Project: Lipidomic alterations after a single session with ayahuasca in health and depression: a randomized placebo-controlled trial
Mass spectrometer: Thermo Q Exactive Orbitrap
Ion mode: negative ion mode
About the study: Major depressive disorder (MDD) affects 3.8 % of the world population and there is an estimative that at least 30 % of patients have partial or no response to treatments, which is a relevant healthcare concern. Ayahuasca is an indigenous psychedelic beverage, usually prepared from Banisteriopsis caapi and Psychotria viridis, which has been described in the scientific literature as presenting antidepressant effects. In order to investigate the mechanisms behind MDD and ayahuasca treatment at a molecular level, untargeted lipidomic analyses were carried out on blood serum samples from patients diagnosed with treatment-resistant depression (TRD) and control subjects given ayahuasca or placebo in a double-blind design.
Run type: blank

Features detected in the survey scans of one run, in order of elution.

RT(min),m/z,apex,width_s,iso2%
6.46,513.3029,8.1e4,14,-
6.46,435.8613,8.0e4,7,-
6.46,217.0201,7.7e4,9,-
6.47,149.0607,9.2e4,64,-
6.47,510.3295,7.2e4,5,-
6.47,341.1968,6.9e4,7,-
6.48,146.9612,1.1e5,5,-
6.48,171.0664,8.9e4,10,-
6.49,348.8757,1.8e5,78,-
6.49,276.9431,9.2e4,22,-
6.49,301.0779,8.1e4,19,-
6.49,508.3565,7.2e4,7,-
6.51,433.9554,9.4e4,103,-
6.51,492.2467,9.4e4,12,-
6.51,616.3257,9.1e4,16,-
6.52,236.9531,1.3e5,63,-
6.52,141.0612,1.3e5,20,-
6.52,270.8986,1.3e5,116,-
6.52,146.9599,1.2e5,8,-
6.52,117.0558,1.0e5,65,-
6.52,224.0233,9.7e4,21,-
6.52,229.1444,8.2e4,47,-
6.52,255.1239,7.2e4,17,-
6.53,469.3117,8.2e4,4,-
6.53,364.9282,7.8e4,54,-
6.53,290.9059,7.7e4,20,-
6.54,197.1185,8.1e4,19,-
6.55,327.2542,7.0e4,16,-
6.57,240.9453,8.0e4,7,-
6.58,111.0201,7.2e4,20,-
6.59,389.1819,1.0e5,44,-
6.59,125.0431,9.4e4,97,-
6.59,211.9313,7.1e4,15,-
6.60,255.9607,8.2e4,22,-
6.60,479.3231,7.5e4,4,-
6.62,268.9015,2.6e5,118,-
6.62,141.0119,2.6e5,31,-
6.62,188.8976,1.9e5,113,-
6.62,215.1652,7.3e4,28,-
6.62,253.1443,7.1e4,9,-
6.62,157.0355,6.7e4,11,-
6.63,233.9786,9.2e4,21,-
6.63,157.9942,8.5e4,23,-
6.63,197.0203,7.7e4,7,-
6.63,189.0074,6.9e4,24,-
6.63,487.2901,6.8e4,7,-
6.63,376.8914,6.7e4,19,-
6.64,121.9441,3.5e5,116,-
6.64,378.9851,7.7e4,28,-
6.64,234.9286,7.5e4,69,-
6.64,361.1869,7.0e4,24,-
6.64,418.9133,6.9e4,24,-
6.64,112.0016,6.8e4,20,-
6.65,216.9176,1.4e5,21,-
6.65,345.1555,8.1e4,50,-
6.65,387.2028,7.9e4,15,-
6.67,218.9632,7.1e4,8,-
6.67,839.5619,6.9e4,6,-
6.68,116.0798,7.0e4,28,-
6.68,407.2650,6.8e4,11,-
6.68,122.0248,6.7e4,17,-
6.69,572.8052,7.0e4,11,-
6.70,332.8842,7.6e4,6,-
6.70,508.8135,7.5e4,9,-
6.70,300.2626,6.8e4,27,-
6.71,508.3566,7.6e4,24,-
6.71,303.1449,6.9e4,7,-
6.73,217.0881,1.3e5,38,-
6.73,172.1061,7.1e4,22,-
6.74,125.9000,1.1e5,8,-
6.74,431.2288,8.6e4,36,-
6.75,248.0800,1.0e5,33,-
6.75,457.9984,9.4e4,8,-
6.76,428.9150,8.3e4,11,-
6.78,316.9250,8.4e4,7,-
6.78,142.9098,8.0e4,24,-
6.78,868.6060,8.0e4,7,-
6.79,125.9001,1.1e5,13,-
6.80,347.8785,7.5e4,27,-
6.80,147.9702,7.0e4,7,-
6.80,243.1967,6.8e4,9,-
6.80,255.1239,6.7e4,7,-
6.81,412.9506,7.6e4,42,-
6.83,141.0616,1.3e5,13,-
6.83,146.9720,1.3e5,48,-
6.83,188.0353,1.2e5,27,-
6.83,290.9060,9.1e4,24,-
6.83,924.5950,7.6e4,31,-
6.83,369.3011,7.5e4,18,-
6.84,242.1763,3.0e5,10,-
6.84,301.1657,8.2e4,33,-
6.84,469.3115,6.8e4,8,-
6.85,567.2249,1.5e5,48,-
6.85,393.9048,1.3e5,36,-
6.85,223.7983,1.0e5,45,-
6.86,513.3033,1.0e5,15,-
6.86,492.2469,9.7e4,20,-
6.86,510.3289,8.9e4,9,-
6.86,219.9992,7.1e4,15,-
6.86,361.0120,6.8e4,21,-
